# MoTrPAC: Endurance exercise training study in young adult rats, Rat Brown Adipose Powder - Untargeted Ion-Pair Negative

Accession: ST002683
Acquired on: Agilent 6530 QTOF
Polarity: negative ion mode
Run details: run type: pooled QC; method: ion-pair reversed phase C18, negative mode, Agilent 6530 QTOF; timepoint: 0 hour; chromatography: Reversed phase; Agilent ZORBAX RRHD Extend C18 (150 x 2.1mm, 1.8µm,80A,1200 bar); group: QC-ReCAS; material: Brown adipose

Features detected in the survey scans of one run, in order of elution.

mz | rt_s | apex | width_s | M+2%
288.950 | 344 | 1.8e3 | 5 | -
384.026 | 345 | 4.3e3 | 6 | -
481.956 | 345 | 3.9e3 | 7 | -
302.066 | 345 | 3.8e3 | 5 | -
475.009 | 345 | 3.4e3 | 6 | -
521.046 | 345 | 3.3e3 | 5 | -
399.027 | 345 | 3.3e3 | 6 | -
380.030 | 345 | 3.1e3 | 5 | -
511.028 | 345 | 3.0e3 | 5 | -
554.986 | 345 | 2.1e3 | 6 | -
557.990 | 345 | 2.1e3 | 9 | -
483.956 | 345 | 1.9e3 | 6 | -
436.943 | 345 | 1.8e3 | 8 | -
556.973 | 346 | 2.0e3 | 8 | -
628.924 | 346 | 1.9e3 | 12 | -
531.922 | 346 | 1.8e3 | 8 | -
491.963 | 349 | 2.3e3 | 21 | -
209.963 | 350 | 1.9e3 | 15 | -
176.988 | 350 | 1.9e3 | 23 | -
132.924 | 351 | 6.8e3 | 17 | -
119.036 | 351 | 5.2e3 | 6 | -
100.934 | 351 | 3.8e3 | 15 | -
201.958 | 351 | 3.4e3 | 7 | -
117.930 | 351 | 2.8e3 | 6 | -
131.945 | 351 | 2.6e3 | 16 | -
454.064 | 351 | 2.3e3 | 5 | -
541.072 | 351 | 1.8e3 | 5 | -
115.921 | 352 | 4.0e3 | 16 | -
292.992 | 352 | 2.2e3 | 31 | -
441.050 | 352 | 1.9e3 | 4 | -
102.976 | 353 | 6.2e3 | 21 | -
303.954 | 353 | 3.5e3 | 6 | -
290.946 | 353 | 2.5e3 | 10 | -
391.968 | 353 | 1.8e3 | 5 | -
131.929 | 353 | 1.8e3 | 8 | -
181.012 | 353 | 1.8e3 | 4 | -
396.115 | 354 | 3.7e3 | 7 | -
362.293 | 354 | 3.0e3 | 4 | -
321.965 | 354 | 2.9e3 | 6 | -
308.956 | 354 | 1.7e3 | 7 | -
